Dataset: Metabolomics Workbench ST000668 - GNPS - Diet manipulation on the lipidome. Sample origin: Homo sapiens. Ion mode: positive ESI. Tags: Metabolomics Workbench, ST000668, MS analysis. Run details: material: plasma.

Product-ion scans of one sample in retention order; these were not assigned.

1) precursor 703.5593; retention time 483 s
149.0225 11, 167.0319 6, 184.0728 6, 209.0772 5, 264.2636 3, 339.2875 14, 369.3553 3, 383.3228 5, 391.2813 14, 551.3216 4, 576.5652 18, 607.3781 4, 617.5068 100, 627.5230 10, 662.5626 8, 663.4481 17, 703.5672 16

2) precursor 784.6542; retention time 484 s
184.0725 67, 264.2687 10, 339.2870 5, 369.3459 7, 383.3255 4, 391.2829 7, 576.5659 19, 586.5867 5, 604.5974 12, 617.5062 100, 627.5320 10, 645.5397 5, 662.5714 7, 663.4444 12, 680.5846 5, 703.5672 22, 725.4991 5, 766.6506 23

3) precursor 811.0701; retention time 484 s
184.0721 39, 264.2678 7, 391.2809 4, 576.5643 5, 604.5987 7, 617.5074 28, 627.5327 5, 630.6165 4, 663.4521 4, 703.5703 5, 751.5764 5, 766.6502 9, 784.5773 100, 792.6599 6

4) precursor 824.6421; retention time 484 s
184.0721 24, 264.2668 1, 604.6003 1, 617.5059 6, 627.5810 1, 630.6162 1, 703.5651 2, 751.5724 2, 766.6478 2, 776.5817 1, 784.5766 21, 784.6581 1, 792.6641 2, 810.6458 10, 811.5990 5, 811.6544 3, 813.6785 5, 824.6459 100

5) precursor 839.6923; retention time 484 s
184.0721 30, 784.5770 9, 810.6404 5, 813.6754 5, 824.6452 100, 835.6573 7, 839.6895 48

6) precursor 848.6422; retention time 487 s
184.0721 22, 339.2871 13, 603.5281 43, 621.5385 2, 638.5656 11, 679.5891 6, 790.6229 6, 848.6451 100

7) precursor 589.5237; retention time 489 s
59.0632 100, 589.5297 25

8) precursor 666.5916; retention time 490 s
264.2714 2, 340.2915 3, 365.3050 2, 366.3033 1, 367.3059 2, 368.3250 2, 369.3170 2, 589.3160 2, 589.4432 4, 589.4648 2, 589.5248 43, 603.5911 5, 621.5889 4, 631.5475 12, 648.6144 4, 648.6425 3, 649.5559 3, 666.5975 100

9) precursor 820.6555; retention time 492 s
184.0722 45, 795.6638 3, 813.6771 100, 820.6586 33

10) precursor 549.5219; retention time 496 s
57.0704 3, 107.0488 14, 108.0543 4, 122.0651 5, 149.0596 90, 150.0612 28, 163.1124 5, 164.1190 4, 167.0697 39, 168.0733 8, 219.1776 5, 419.2386 5, 419.3488 31, 420.3516 81, 474.8987 10, 475.4160 13, 476.4172 100, 532.4734 15

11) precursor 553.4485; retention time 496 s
149.0588 60, 150.0620 20, 163.1108 11, 167.0702 23, 168.0720 9, 205.1222 4, 219.1731 5, 220.1778 4, 419.3357 7, 419.3503 33, 420.3510 91, 449.3291 9, 475.4106 17, 476.4150 100, 531.4666 4, 532.4756 12, 549.5021 78, 553.4542 23

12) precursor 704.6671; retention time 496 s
264.2709 13, 337.2695 8, 339.2863 35, 365.3042 16, 367.3197 10, 419.3475 16, 420.3534 45, 475.4057 13, 476.4115 69, 532.4732 8, 549.5012 40, 553.4498 30, 628.5983 8, 629.5461 62, 643.5210 100, 646.6003 11, 664.5888 33, 704.6699 11

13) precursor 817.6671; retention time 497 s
184.0728 57, 185.0756 8, 758.5623 3, 759.5673 4, 802.6806 100

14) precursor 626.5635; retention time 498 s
59.0626 4, 149.0223 51, 167.0315 10, 191.0755 4, 209.0803 4, 279.1577 3, 313.2702 12, 327.2874 35, 339.2878 25, 353.3019 7, 355.2245 4, 391.2779 14, 391.3028 9, 436.3329 30, 478.3843 33, 591.5314 100, 626.5718 13

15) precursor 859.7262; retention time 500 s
640.5946 17, 764.5850 35, 801.6777 17, 823.6591 100

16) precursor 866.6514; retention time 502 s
184.0719 18, 236.2365 4, 250.2513 2, 264.2679 2, 419.3495 23, 475.4121 34, 531.4716 2, 548.4985 25, 572.5671 2, 590.5822 17, 608.3808 2, 608.5940 3, 807.5809 1, 808.5769 3, 866.6547 100

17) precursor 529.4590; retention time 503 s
147.0430 21, 165.0535 37, 203.1049 13, 221.1153 41, 259.1669 42, 277.1781 7, 301.1382 4, 413.2628 55, 473.3931 13, 529.4564 100

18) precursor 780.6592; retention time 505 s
313.2715 27, 341.3025 28, 529.4558 3, 550.6240 16, 579.5280 100, 597.4845 7, 597.5344 4, 614.5643 24, 633.4997 34, 633.5945 4, 721.4676 7, 780.6503 11

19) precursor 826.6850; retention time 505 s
184.0718 65, 313.2715 9, 341.3015 13, 550.6232 11, 579.5279 52, 597.4790 9, 614.5652 15, 633.4988 19, 643.6080 5, 721.4691 12, 767.6001 12, 780.5422 100, 780.6499 8

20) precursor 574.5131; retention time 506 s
57.0714 3, 59.0636 59, 60.0635 6, 60.0873 5, 147.0427 5, 165.0481 15, 259.1750 7, 473.3945 3, 529.4533 26, 574.5117 100

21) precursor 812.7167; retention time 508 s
184.0721 34, 264.2674 16, 614.6193 8, 616.5975 4, 632.6287 28, 650.6394 4, 723.4819 4, 782.5629 100, 794.6801 63

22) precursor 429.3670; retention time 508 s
57.0724 8, 71.0854 9, 121.1030 15, 145.1017 13, 149.0933 4, 163.1102 4, 165.0884 74, 187.1100 14, 289.2326 6, 429.3655 100

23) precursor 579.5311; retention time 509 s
57.0726 11, 163.1098 8, 165.0843 19, 165.0938 12, 191.1080 7, 429.2725 3, 429.3193 3, 429.3692 100, 449.3287 7, 478.3857 21, 579.5300 40

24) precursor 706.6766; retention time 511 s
59.0626 10, 147.1173 3, 161.1326 4, 295.2251 7, 369.3495 100, 383.3153 3, 407.3144 4, 575.4946 5, 644.5913 36, 663.4474 5, 663.5679 10, 668.6091 4, 680.5769 15, 680.6602 9, 698.6022 50, 706.6749 26

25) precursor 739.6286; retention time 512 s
59.0628 23, 295.2260 4, 369.3490 47, 383.3108 2, 407.3103 2, 575.4990 2, 605.5923 2, 644.5905 20, 663.4444 2, 663.5665 6, 680.5775 10, 680.6650 7, 698.6052 29, 706.5647 6, 706.6740 22, 739.6299 100

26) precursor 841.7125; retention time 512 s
184.0729 47, 369.3488 5, 644.5894 5, 698.6039 7, 706.6746 6, 739.6295 49, 784.5806 100, 841.7082 95

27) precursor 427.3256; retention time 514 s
149.0230 100, 167.0337 12, 191.0704 3, 279.1572 4, 383.3277 5, 391.2824 13

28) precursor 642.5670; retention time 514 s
149.0220 39, 167.0323 10, 191.0687 6, 209.0808 7, 279.1599 7, 313.2720 6, 383.3294 9, 391.2811 23, 550.6236 100, 607.5587 15

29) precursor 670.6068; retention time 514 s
149.0218 5, 313.2713 5, 339.2862 13, 341.2962 7, 367.3171 14, 369.3456 19, 383.3305 6, 391.2799 12, 397.3199 5, 550.6270 77, 607.5536 27, 631.5585 51, 642.5818 6, 649.5656 6, 663.5704 10, 666.5984 18, 666.6430 8, 670.6046 100

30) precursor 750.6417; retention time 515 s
184.0718 6, 335.2178 7, 339.2902 4, 369.3489 13, 550.6261 18, 607.5577 8, 631.5590 15, 642.5776 3, 663.5739 6, 666.5917 6, 670.6035 46, 703.5552 100, 746.5920 14, 750.6315 26

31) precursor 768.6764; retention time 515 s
88.1128 6, 184.0720 11, 310.3056 4, 335.2175 10, 369.3477 14, 550.6215 19, 607.5540 10, 627.5319 3, 631.5607 13, 663.5670 5, 666.6099 5, 670.6044 55, 703.5585 100, 746.5969 18, 750.5559 12, 750.6340 55, 768.6792 24

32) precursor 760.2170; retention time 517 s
184.0725 98, 185.0764 4, 299.0609 9, 300.0625 4, 301.0594 5, 301.2159 3, 319.2255 5, 359.0267 4, 369.3501 81, 391.2822 9, 431.0846 4, 436.3413 10, 503.1095 3, 505.1030 7, 687.5638 6, 722.5002 9, 722.6047 38, 760.2169 100

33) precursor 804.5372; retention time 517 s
184.0725 23, 369.3495 5, 413.2656 3, 414.2669 4, 722.6027 3, 760.2143 25, 760.5786 100, 804.5442 15

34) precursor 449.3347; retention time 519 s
59.0630 66, 301.1342 8, 413.2647 100, 449.3318 15

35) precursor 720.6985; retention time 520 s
59.0630 4, 284.2941 5, 369.3508 4, 413.2643 8, 579.5324 6, 614.6144 6, 632.6271 98, 646.5394 7, 646.6039 36, 650.6382 100, 684.6221 65, 720.6886 10

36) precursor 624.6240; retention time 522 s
60.0483 3, 149.0241 12, 284.2969 9, 340.3544 6, 478.3935 29, 606.6184 62, 624.6219 100

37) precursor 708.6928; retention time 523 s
161.1312 3, 264.2672 10, 295.2227 3, 369.3499 100, 370.3517 5, 579.5317 20, 600.6116 6, 606.6093 6, 618.6124 41, 624.6208 7, 630.6125 13, 636.6202 9, 663.5680 6, 694.6791 24, 698.6031 34, 708.6898 3

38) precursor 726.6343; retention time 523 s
264.2676 10, 369.3488 100, 371.3527 5, 579.5294 25, 600.5951 5, 606.6187 5, 618.6167 62, 624.6281 8, 630.6147 17, 636.6210 14, 648.6232 8, 663.5800 9, 694.6797 29, 698.6052 38, 708.5989 10, 708.6633 5, 708.6901 7, 726.6316 68

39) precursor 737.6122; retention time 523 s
59.0622 35, 264.2676 9, 369.3482 100, 579.5250 15, 600.6035 10, 606.6106 9, 618.6133 50, 630.6149 20, 636.6226 8, 663.5619 10, 694.6772 27, 698.6052 34, 708.5060 6, 708.6060 8, 708.6912 14, 726.5518 13, 726.6342 93, 737.6169 83

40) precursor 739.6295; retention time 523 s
59.0628 34, 369.3490 37, 579.5339 12, 600.6000 4, 618.6110 29, 624.6180 5, 630.6122 11, 636.6230 7, 648.6278 4, 663.5629 6, 694.6801 13, 698.6052 19, 708.6832 5, 726.5493 6, 726.6362 48, 726.6919 4, 737.6126 78, 739.6270 100

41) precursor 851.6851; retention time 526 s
184.0720 3, 658.6062 53, 668.6267 6, 792.6177 12, 851.6862 100

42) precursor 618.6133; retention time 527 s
137.0943 4, 149.0928 8, 159.1187 4, 165.0912 48, 187.1088 6, 191.1020 7, 205.1195 3, 205.1316 3, 219.1345 6, 250.2488 6, 252.2623 5, 264.2663 52, 264.3022 3, 339.2800 4, 429.3711 100, 600.6005 8, 618.6089 100

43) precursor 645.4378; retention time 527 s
147.1136 2, 163.1109 2, 165.0897 6, 191.1038 1, 219.1371 1, 250.2539 3, 252.2682 1, 264.2661 18, 282.2795 2, 345.1558 1, 369.3542 3, 429.3672 13, 439.2662 2, 600.6050 5, 618.4348 2, 618.5050 1, 618.6128 27, 645.4391 100

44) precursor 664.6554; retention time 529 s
280.2859 5, 298.3079 10, 370.3481 17, 552.3351 4, 646.6379 93, 664.6508 100

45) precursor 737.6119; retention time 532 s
59.0627 19, 88.1130 5, 293.2090 12, 311.2205 10, 333.2032 12, 369.3499 90, 581.5412 3, 679.5630 8, 696.5889 10, 696.6922 7, 701.5441 100, 737.6108 69

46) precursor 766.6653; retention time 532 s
88.1130 7, 293.2103 8, 311.2187 9, 333.2033 14, 369.3494 68, 449.3355 3, 632.6124 4, 633.6346 4, 679.5570 8, 696.5856 8, 696.6855 8, 701.5411 100, 737.6136 95, 737.7455 10, 766.6594 29

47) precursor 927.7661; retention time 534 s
717.6074 4, 788.6091 12, 788.6691 4, 841.6037 17, 851.7065 31, 886.7415 21, 900.6753 100, 927.7645 44

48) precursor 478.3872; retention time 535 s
88.1125 100, 149.0221 89, 167.0316 12, 191.0671 8, 209.0789 7, 279.1556 9, 383.3263 6, 391.2806 26, 436.3373 6, 478.3845 9

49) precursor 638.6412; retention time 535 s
143.0155 24, 149.0219 79, 167.0336 17, 191.0672 14, 209.0772 11, 209.0909 7, 266.2851 6, 279.1563 11, 329.2128 20, 354.3695 7, 383.3240 23, 391.2815 49, 436.3326 12, 478.3876 34, 515.4073 37, 532.3804 7, 620.6264 45, 638.6387 100

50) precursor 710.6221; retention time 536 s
341.3020 8, 409.3275 26, 411.3445 28, 435.3412 17, 437.3564 10, 491.4048 9, 519.4363 8, 547.4691 9, 575.4993 18, 603.5298 7, 607.5616 39, 620.6310 11, 638.6340 13, 647.4523 49, 647.5533 36, 708.6079 47, 708.6906 100, 710.6219 39

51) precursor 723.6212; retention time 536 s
59.0627 14, 341.3026 13, 409.3275 20, 411.3458 33, 435.3434 22, 437.3552 12, 575.4981 18, 607.5579 46, 620.6255 17, 638.6367 11, 647.4506 58, 647.5536 42, 708.6069 100, 708.6922 97, 710.5552 34, 710.6223 55, 710.7014 23, 723.6204 32

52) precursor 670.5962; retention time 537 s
252.2672 6, 264.2675 69, 282.2776 8, 614.6187 11, 632.6289 100, 650.6375 16, 670.5920 8

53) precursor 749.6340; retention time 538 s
59.0626 9, 383.3186 8, 409.3292 13, 437.3580 5, 523.4686 3, 549.4810 6, 577.5174 13, 632.6329 14, 650.6347 5, 658.6448 6, 672.6215 100, 676.6270 4, 682.5922 28, 687.5466 36, 687.6572 3, 736.6372 26, 749.6277 21

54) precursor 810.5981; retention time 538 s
184.0717 21, 383.3130 6, 409.3305 9, 523.4651 4, 549.4821 7, 575.4990 13, 577.5137 9, 632.6325 7, 672.6214 67, 682.5906 20, 687.5501 21, 736.6292 19, 743.6126 9, 749.5409 7, 749.6271 15, 761.6206 3, 778.6600 26, 810.5923 100

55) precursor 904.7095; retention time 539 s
184.0717 13, 523.4698 4, 575.4950 4, 577.5139 9, 605.4717 9, 631.4872 13, 672.6207 17, 682.5925 5, 687.5489 6, 736.6276 5, 749.6245 5, 778.6526 4, 810.5916 46, 849.6871 8, 867.6951 5, 884.7093 27, 887.7269 4, 904.7219 100

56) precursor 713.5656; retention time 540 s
149.0231 5, 195.0170 9, 195.0534 6, 219.0549 10, 237.0641 11, 264.2681 62, 268.2961 8, 279.0932 19, 282.2744 9, 529.4581 24, 590.6212 7, 608.4141 5, 608.6051 12, 608.6396 8, 614.6139 8, 632.5673 6, 632.6306 100, 713.5607 74

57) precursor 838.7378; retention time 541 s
184.0723 33, 521.4508 3, 599.5018 3, 632.6290 12, 710.3787 3, 713.5607 13, 758.5627 88, 779.5990 6, 782.5601 100, 838.7451 4

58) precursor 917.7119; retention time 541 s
184.0721 5, 547.4683 4, 549.4847 15, 573.4869 4, 575.4998 7, 621.4793 3, 713.5629 3, 758.5652 16, 779.6073 3, 782.5625 16, 838.6696 19, 852.6793 79, 875.7052 25, 893.7128 3, 910.7263 69, 917.7125 100

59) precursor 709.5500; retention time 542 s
59.0624 4, 135.1165 3, 147.1150 4, 161.1308 6, 259.2419 3, 301.2144 7, 341.2064 6, 367.3306 3, 369.3489 100, 412.3499 4, 436.3459 4, 550.4904 6, 576.5034 4, 646.6417 4, 669.5599 9, 704.5762 16, 709.5463 97

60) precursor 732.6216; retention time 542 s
184.0726 5, 341.2064 10, 369.3492 46, 436.3482 5, 550.4834 7, 646.6449 5, 669.5505 8, 704.5784 9, 709.5472 100, 709.6093 25, 709.6982 9, 732.6231 19

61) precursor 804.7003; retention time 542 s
184.0730 14, 369.3482 20, 413.2633 12, 414.2697 10, 435.3466 9, 437.3588 21, 439.3751 13, 489.3859 8, 573.4825 15, 575.5006 8, 601.5115 10, 709.5465 53, 709.6099 17, 732.5488 11, 732.6230 23, 734.5623 14, 734.6221 100, 745.6135 43

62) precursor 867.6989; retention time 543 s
184.0726 2, 261.2208 3, 545.4535 5, 549.4842 13, 571.4688 7, 573.4855 7, 599.4990 7, 709.5483 2, 734.6227 4, 804.5390 2, 804.6825 2, 809.6935 5, 812.6074 14, 812.6669 2, 827.7061 52, 862.6351 2, 862.7411 29, 867.6975 100

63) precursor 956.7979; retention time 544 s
571.4700 6, 573.4835 6, 575.4989 13, 597.4827 11, 599.4981 7, 603.5320 3, 835.7092 4, 853.7219 100, 867.6951 6, 888.7559 32, 956.7910 33

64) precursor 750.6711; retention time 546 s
88.1130 21, 264.2683 7, 278.2832 13, 296.2960 4, 301.2246 4, 369.3495 34, 628.6337 12, 646.6472 100, 647.4539 26, 664.6566 22, 669.5600 42, 709.3741 31, 750.6672 93

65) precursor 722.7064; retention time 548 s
59.0630 7, 317.2076 6, 369.3499 3, 411.3451 15, 412.3481 13, 425.3625 3, 439.3750 27, 440.3796 24, 467.4070 25, 468.4087 23, 495.4391 19, 496.4417 22, 524.4750 3, 674.6378 5, 684.6072 38, 685.5483 100, 685.6083 51, 722.7101 8

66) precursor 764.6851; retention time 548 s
317.2044 5, 369.3504 8, 411.3454 12, 412.3465 13, 425.3572 6, 439.3733 21, 440.3803 21, 449.3603 5, 467.4043 23, 468.4114 22, 495.4391 14, 496.4382 18, 674.6278 6, 684.6060 35, 685.5459 100, 685.6067 54, 722.6219 45, 722.7010 15

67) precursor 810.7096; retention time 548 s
184.0724 100, 411.3470 11, 439.3763 18, 440.3770 18, 467.4080 19, 468.4095 19, 495.4368 30, 496.4441 16, 523.4660 14, 537.4468 27, 565.4779 27, 684.6083 34, 685.5464 96, 685.6090 50, 722.6229 52, 764.5949 36, 764.6642 15, 810.7078 70

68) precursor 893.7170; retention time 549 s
184.0723 2, 597.4810 1, 810.5930 15, 810.7109 2, 853.7036 39, 893.7125 100

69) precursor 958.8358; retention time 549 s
810.5909 5, 853.6956 17, 893.7136 100

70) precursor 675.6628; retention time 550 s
360.3495 21, 369.3502 36, 640.6243 100, 671.5706 25, 675.6578 13

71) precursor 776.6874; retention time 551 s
88.1125 29, 184.0718 16, 369.3500 18, 640.6235 8, 689.5603 8, 695.5674 4, 730.6013 3, 754.6817 9, 758.5611 100, 758.6327 17, 771.5681 3, 771.6288 36, 776.6817 56

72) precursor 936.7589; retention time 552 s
549.4831 20, 575.4993 52, 587.4613 6, 589.4779 11, 597.4834 6, 599.4987 7, 613.4763 11, 615.4924 7, 758.5653 28, 758.6359 5, 771.6314 10, 776.6840 17, 786.5947 100, 851.7059 33, 869.7150 29, 886.7401 53, 901.7216 42, 936.7537 85

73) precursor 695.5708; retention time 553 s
369.3506 50, 383.3300 3, 580.5363 5, 640.6251 100, 671.5693 4, 688.5682 72, 695.5750 29

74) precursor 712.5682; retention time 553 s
343.2214 3, 344.2259 2, 369.3500 6, 411.3452 11, 437.3603 13, 439.3753 6, 465.3908 9, 467.4062 5, 493.4213 7, 521.4534 10, 523.4661 3, 549.4846 9, 577.5167 4, 640.6230 2, 688.5704 2, 695.5756 2, 710.6265 37, 712.5704 100
